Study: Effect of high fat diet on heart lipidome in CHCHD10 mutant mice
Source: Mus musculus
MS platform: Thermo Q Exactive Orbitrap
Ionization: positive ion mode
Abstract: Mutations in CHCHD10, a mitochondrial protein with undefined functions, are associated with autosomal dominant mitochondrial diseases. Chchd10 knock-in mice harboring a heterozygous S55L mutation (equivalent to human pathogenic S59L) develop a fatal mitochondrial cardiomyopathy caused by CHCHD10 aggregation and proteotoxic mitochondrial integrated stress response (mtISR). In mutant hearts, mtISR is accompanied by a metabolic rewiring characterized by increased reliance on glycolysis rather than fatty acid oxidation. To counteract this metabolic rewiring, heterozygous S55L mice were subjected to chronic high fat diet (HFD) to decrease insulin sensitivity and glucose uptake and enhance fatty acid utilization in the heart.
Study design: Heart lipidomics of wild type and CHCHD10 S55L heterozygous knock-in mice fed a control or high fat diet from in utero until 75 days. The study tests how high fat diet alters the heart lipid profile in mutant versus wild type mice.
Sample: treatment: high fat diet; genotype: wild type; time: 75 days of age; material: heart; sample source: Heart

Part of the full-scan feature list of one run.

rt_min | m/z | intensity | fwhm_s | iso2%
6.60 | 598.452 | 3.1e5 | 9 | -
6.62 | 341.304 | 2.5e6 | 8 | -
6.62 | 536.370 | 1.9e6 | 8 | 7
6.62 | 735.397 | 7.4e5 | 9 | -
6.62 | 555.343 | 6.0e5 | 8 | -
6.62 | 639.287 | 5.7e5 | 8 | 20
6.62 | 565.313 | 4.9e5 | 9 | -
6.62 | 468.324 | 3.1e5 | 8 | -
6.62 | 669.329 | 3.1e5 | 11 | -
6.64 | 623.316 | 4.7e6 | 9 | 7
6.64 | 714.467 | 3.6e6 | 7 | 11
6.64 | 647.348 | 9.1e5 | 8 | -
6.64 | 742.500 | 7.2e5 | 8 | -
6.64 | 719.423 | 6.6e5 | 8 | -
6.64 | 403.284 | 5.7e5 | 14 | -
6.64 | 424.363 | 4.3e5 | 13 | -
6.64 | 458.383 | 3.9e5 | 9 | -
6.66 | 645.298 | 1.0e6 | 9 | 6
6.66 | 768.373 | 6.4e5 | 8 | -
6.66 | 1061.563 | 4.6e5 | 8 | 24
6.66 | 658.509 | 4.4e5 | 12 | -
6.66 | 1116.601 | 3.1e5 | 5 | -
6.66 | 1138.628 | 3.0e5 | 5 | -
6.68 | 681.342 | 3.0e6 | 8 | -
6.68 | 695.357 | 1.1e6 | 8 | -
6.68 | 792.410 | 6.7e5 | 8 | -
6.68 | 680.347 | 5.8e5 | 8 | -
6.68 | 581.241 | 4.8e5 | 6 | -
6.68 | 878.581 | 3.3e5 | 9 | -
6.70 | 697.360 | 5.7e6 | 8 | 10
6.70 | 724.409 | 5.1e6 | 8 | 12
6.70 | 352.320 | 2.5e6 | 8 | -
6.70 | 526.313 | 2.5e6 | 11 | -
6.70 | 700.313 | 2.0e6 | 7 | 9
6.70 | 696.380 | 1.9e6 | 8 | -
6.70 | 710.393 | 1.7e6 | 8 | 9
6.70 | 597.333 | 8.8e5 | 15 | -
6.70 | 548.295 | 5.9e5 | 8 | -
6.70 | 678.331 | 3.5e5 | 7 | -
6.72 | 374.302 | 5.2e5 | 9 | -
6.72 | 335.294 | 4.8e5 | 9 | -
6.74 | 358.367 | 3.6e6 | 8 | 3
6.74 | 420.310 | 4.1e5 | 14 | -
6.74 | 392.282 | 3.3e5 | 7 | -
6.74 | 554.425 | 3.0e5 | 8 | -
6.76 | 509.302 | 1.6e6 | 8 | -
6.76 | 425.266 | 1.1e6 | 10 | -
6.76 | 441.240 | 9.7e5 | 10 | -
6.76 | 487.321 | 9.3e5 | 8 | -
6.76 | 357.256 | 7.4e5 | 8 | -
6.76 | 525.276 | 5.4e5 | 8 | -
6.76 | 528.341 | 4.4e5 | 10 | -
6.78 | 623.348 | 3.6e6 | 10 | 6
6.78 | 532.337 | 1.8e6 | 10 | 5
6.78 | 506.324 | 1.5e6 | 8 | -
6.78 | 645.330 | 1.1e6 | 10 | -
6.78 | 504.404 | 9.8e5 | 8 | -
6.78 | 504.342 | 8.9e5 | 8 | -
6.78 | 548.312 | 4.7e5 | 11 | -
6.78 | 614.483 | 4.5e5 | 34 | -
6.80 | 324.289 | 1.2e6 | 8 | -
6.82 | 581.359 | 1.4e6 | 8 | -
6.82 | 810.600 | 7.8e5 | 5 | -
6.82 | 834.600 | 6.3e5 | 5 | -
6.82 | 574.386 | 4.4e5 | 11 | -
6.82 | 429.314 | 3.7e5 | 10 | -
6.82 | 786.600 | 3.4e5 | 5 | -
6.84 | 559.377 | 6.6e5 | 10 | -
6.88 | 536.371 | 1.4e6 | 10 | 5
6.90 | 508.376 | 6.4e6 | 8 | 5
6.90 | 460.279 | 5.1e6 | 10 | 3
6.90 | 482.262 | 1.5e6 | 10 | -
6.90 | 650.439 | 1.1e6 | 10 | 8
6.90 | 875.588 | 8.8e5 | 7 | 14
6.90 | 476.254 | 7.1e5 | 8 | -
6.90 | 530.359 | 5.7e5 | 7 | -
6.90 | 897.570 | 5.2e5 | 8 | -
6.90 | 570.456 | 4.9e5 | 47 | -
6.90 | 430.390 | 3.2e5 | 6 | -
6.92 | 513.318 | 1.4e6 | 8 | 4
6.92 | 495.308 | 1.1e6 | 8 | -
6.92 | 341.305 | 1.1e6 | 8 | -
6.92 | 535.300 | 9.7e5 | 10 | -
6.92 | 810.600 | 9.0e5 | 5 | 17
6.92 | 834.600 | 6.0e5 | 5 | -
6.92 | 806.569 | 5.9e5 | 5 | -
6.92 | 788.615 | 5.2e5 | 5 | -
6.92 | 760.584 | 4.9e5 | 5 | -
6.92 | 477.297 | 4.8e5 | 8 | -
6.92 | 876.800 | 4.8e5 | 7 | -
6.92 | 902.816 | 4.6e5 | 13 | -
6.92 | 782.568 | 4.2e5 | 5 | -
6.92 | 786.600 | 3.9e5 | 5 | -
6.92 | 874.785 | 3.8e5 | 7 | -
6.92 | 900.800 | 3.3e5 | 11 | -
6.92 | 904.830 | 3.0e5 | 18 | 21
6.96 | 370.368 | 1.0e6 | 10 | -
7.00 | 478.389 | 9.9e5 | 13 | 7
7.02 | 535.317 | 1.7e6 | 10 | -
7.02 | 513.336 | 1.1e6 | 10 | -
7.02 | 649.364 | 1.0e6 | 11 | 9
7.02 | 383.272 | 7.6e5 | 10 | -
7.02 | 526.431 | 6.0e5 | 50 | -
7.02 | 440.373 | 4.9e5 | 8 | -
7.02 | 551.291 | 4.9e5 | 10 | -
7.02 | 671.346 | 3.2e5 | 10 | -
7.04 | 468.308 | 1.7e6 | 8 | 3
7.04 | 490.290 | 4.0e5 | 8 | -
7.04 | 607.374 | 3.0e5 | 8 | -
7.08 | 486.295 | 3.3e6 | 10 | 5
7.08 | 508.277 | 1.1e6 | 10 | -
7.08 | 502.269 | 3.5e5 | 8 | -
7.10 | 420.331 | 5.8e5 | 63 | -
7.10 | 280.263 | 3.3e5 | 8 | -
7.16 | 546.353 | 2.6e6 | 9 | -
7.16 | 562.326 | 5.6e5 | 9 | -
7.18 | 284.331 | 7.1e6 | 10 | 2
7.18 | 393.297 | 2.9e5 | 48 | -
7.20 | 561.333 | 4.1e5 | 10 | -
7.22 | 511.318 | 1.6e6 | 9 | -
7.22 | 489.335 | 8.7e5 | 9 | -
7.22 | 359.272 | 6.4e5 | 9 | -
7.22 | 527.291 | 4.0e5 | 7 | 15
7.24 | 270.315 | 6.8e5 | 9 | -
7.26 | 550.387 | 2.8e6 | 9 | 7
7.28 | 494.361 | 4.4e5 | 10 | -
7.30 | 472.399 | 6.9e6 | 11 | 5
7.30 | 377.266 | 5.0e5 | 9 | -
7.30 | 565.367 | 3.6e5 | 10 | -
7.32 | 587.349 | 5.1e5 | 7 | -
7.32 | 326.378 | 4.4e5 | 10 | -
7.38 | 498.414 | 3.5e6 | 10 | 8
7.38 | 537.333 | 6.9e5 | 4 | -
7.40 | 554.176 | 1.0e6 | 9 | 39
7.40 | 371.100 | 6.9e5 | 6 | -
7.40 | 872.629 | 6.7e5 | 6 | -
7.40 | 515.353 | 5.5e5 | 6 | -
7.40 | 632.334 | 5.2e5 | 5 | -
7.40 | 608.392 | 5.0e5 | 10 | -
7.40 | 385.288 | 4.4e5 | 5 | -
7.40 | 442.388 | 3.3e5 | 9 | -
7.42 | 622.408 | 8.7e5 | 10 | -
7.42 | 487.278 | 4.0e5 | 13 | -
7.42 | 687.278 | 3.3e5 | 5 | -
7.44 | 1154.691 | 2.0e6 | 12 | -
7.44 | 608.324 | 1.4e6 | 14 | -
7.44 | 1100.644 | 8.0e5 | 9 | -
7.44 | 850.521 | 6.3e5 | 9 | -
7.44 | 550.827 | 6.2e5 | 10 | -
7.46 | 543.845 | 1.4e6 | 10 | -
7.46 | 1066.706 | 1.4e6 | 7 | -
7.46 | 1077.699 | 1.1e6 | 5 | -
7.46 | 388.342 | 8.1e5 | 324 | -
7.46 | 1113.207 | 6.9e5 | 8 | -
7.46 | 1127.674 | 4.1e5 | 12 | -
7.46 | 1109.697 | 3.5e5 | 8 | -
7.46 | 626.297 | 3.4e5 | 15 | -
7.48 | 1085.688 | 5.6e6 | 8 | 29
7.48 | 1070.216 | 4.8e6 | 9 | -
7.48 | 808.032 | 4.5e6 | 9 | -
7.48 | 482.324 | 4.4e6 | 9 | -
7.48 | 1058.719 | 1.8e6 | 8 | -
7.48 | 805.025 | 1.3e6 | 9 | -
7.48 | 1112.203 | 1.3e6 | 8 | -
7.48 | 1137.704 | 9.4e5 | 7 | -
7.48 | 824.002 | 6.5e5 | 10 | -
7.48 | 1113.708 | 3.6e5 | 10 | -
7.48 | 261.930 | 3.0e5 | 7 | -
7.50 | 506.359 | 5.6e6 | 10 | -
7.50 | 1005.686 | 1.2e6 | 8 | -
7.50 | 341.304 | 1.0e6 | 9 | -
7.50 | 374.362 | 1.0e6 | 12 | -
7.50 | 551.329 | 1.0e6 | 8 | -
7.50 | 552.329 | 9.4e5 | 9 | -
7.50 | 847.514 | 9.3e5 | 8 | -
7.50 | 812.509 | 8.8e5 | 5 | -
7.50 | 1027.667 | 8.4e5 | 9 | -
7.50 | 1078.204 | 6.6e5 | 7 | -
7.50 | 524.687 | 6.2e5 | 8 | -
7.50 | 851.023 | 5.8e5 | 8 | -
7.52 | 1074.190 | 2.2e6 | 8 | -
7.52 | 828.603 | 1.2e6 | 8 | -
7.52 | 1155.695 | 1.0e6 | 10 | -
7.52 | 561.816 | 7.3e5 | 12 | -
7.52 | 1076.692 | 6.9e5 | 7 | -
7.52 | 1101.648 | 6.0e5 | 9 | -
7.52 | 1167.688 | 5.7e5 | 8 | -
7.54 | 543.341 | 1.9e6 | 12 | -
7.54 | 1073.748 | 1.4e6 | 7 | -
7.54 | 679.475 | 1.0e6 | 8 | -
7.56 | 614.340 | 2.1e6 | 15 | -
7.56 | 565.329 | 6.9e5 | 14 | -
7.56 | 1095.732 | 4.3e5 | 7 | -
7.56 | 624.296 | 3.2e5 | 7 | -
7.58 | 631.329 | 1.8e6 | 9 | -
7.58 | 572.367 | 1.1e6 | 7 | -
7.58 | 623.349 | 7.8e5 | 8 | -
7.58 | 609.325 | 3.3e5 | 7 | -
7.60 | 649.364 | 3.1e6 | 12 | -
7.60 | 666.310 | 7.5e5 | 8 | -
